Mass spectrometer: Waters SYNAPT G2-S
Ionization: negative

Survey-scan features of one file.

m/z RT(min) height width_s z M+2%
255.233 19.77 3.0e2 4 - -
154.948 19.79 2.1e2 3 - -
255.235 19.85 1.8e2 4 - -
82.954 19.85 1.8e2 3 - -
255.231 19.90 2.5e2 2 - -
218.007 19.91 3.1e2 1 - -
172.958 19.98 2.1e2 2 - -
255.232 19.98 2.2e2 2 - -
201.027 19.99 1.9e2 2 - -
232.925 20.00 2.0e2 1 - -
174.993 20.03 1.9e2 1 - -
116.973 20.08 2.2e2 4 - -
255.232 20.09 2.7e2 1 - -
154.947 20.11 2.6e2 1 - -
82.955 20.17 2.2e2 2 - -
141.017 20.17 3.7e2 1 - -
154.948 20.19 2.4e2 1 - -
218.006 20.25 1.9e2 3 - -
255.232 20.25 3.4e2 2 - -
172.958 20.26 2.5e2 3 - -
59.013 20.27 1.9e2 5 - -
183.067 20.32 2.1e2 1 - -
223.030 20.36 1.8e2 1 - -
232.977 20.38 1.9e2 4 - -
255.234 20.41 2.9e2 4 - -
232.926 20.41 2.0e2 2 - -
154.948 20.42 2.1e2 3 - -
141.018 20.45 4.0e2 3 - -
283.265 20.53 4.0e2 8 - -
82.954 20.60 2.1e2 3 - -
145.052 20.60 1.8e2 2 - -
232.925 20.62 1.9e2 3 - -
255.233 20.63 2.9e2 5 - -
172.959 20.63 2.6e2 2 - -
201.026 20.65 1.9e2 1 - -
59.013 20.67 1.8e2 2 - -
232.924 20.70 2.0e2 3 - -
283.264 20.73 3.5e2 4 - -
218.007 20.74 1.8e2 4 - -
82.954 20.78 2.6e2 2 - -
154.948 20.78 2.4e2 1 - -
59.014 20.79 1.8e2 2 - -
141.017 20.81 3.6e2 3 - -
218.007 20.83 2.1e2 1 - -
283.265 20.87 4.7e2 1 - -
59.014 20.90 1.8e2 1 - -
223.028 20.95 2.2e2 2 - -
116.972 20.96 1.9e2 3 - -
218.006 20.99 1.9e2 1 - -
141.018 21.00 3.4e2 3 - -
82.954 21.01 2.3e2 3 - -
172.959 21.02 3.3e2 3 - -
154.947 21.06 2.6e2 3 - -
223.028 21.07 2.2e2 3 - -
255.234 21.08 2.1e2 4 - -
172.958 21.09 2.3e2 1 - -
255.233 21.11 2.6e2 2 - -
141.017 21.24 2.7e2 2 - -
154.948 21.26 2.5e2 2 - -
59.013 21.29 2.0e2 3 - -
255.233 21.29 2.6e2 4 - -
183.066 21.30 2.0e2 2 - -
283.264 21.32 4.2e2 2 - -
141.017 21.32 3.3e2 1 - -
172.958 21.36 2.0e2 8 - -
218.006 21.41 1.9e2 2 - -
59.014 21.43 2.0e2 2 - -
82.954 21.46 1.9e2 5 - -
255.233 21.48 3.0e2 3 - -
232.976 21.49 2.0e2 3 - -
283.264 21.53 5.8e2 2 - -
223.028 21.53 2.5e2 1 - -
255.232 21.53 2.3e2 3 - -
141.017 21.54 3.7e2 3 - -
116.972 21.58 2.1e2 4 - -
283.265 21.64 4.8e2 1 - -
232.925 21.67 2.0e2 2 - -
172.958 21.72 2.4e2 4 - -
154.947 21.75 3.9e2 2 - -
255.232 21.76 2.9e2 4 - -
232.925 21.78 1.8e2 1 - -
283.265 21.83 4.6e2 4 - -
116.972 21.85 2.2e2 5 - -
218.007 21.85 1.8e2 4 - -
82.954 21.90 2.2e2 6 - -
59.014 21.92 2.2e2 2 - -
232.925 21.93 2.0e2 2 - -
283.264 22.07 8.1e2 1 - -
232.924 22.09 1.9e2 2 - -
141.017 22.09 3.4e2 1 - -
218.008 22.09 1.8e2 1 - -
255.232 22.11 3.0e2 4 - -
255.230 22.14 3.7e2 2 - -
59.014 22.16 1.9e2 4 - -
172.956 22.19 2.3e2 1 - -
154.948 22.19 1.9e2 2 - -
223.028 22.31 1.9e2 2 - -
82.954 22.31 3.1e2 1 - -
154.947 22.31 2.4e2 2 - -
141.016 22.36 2.9e2 3 - -
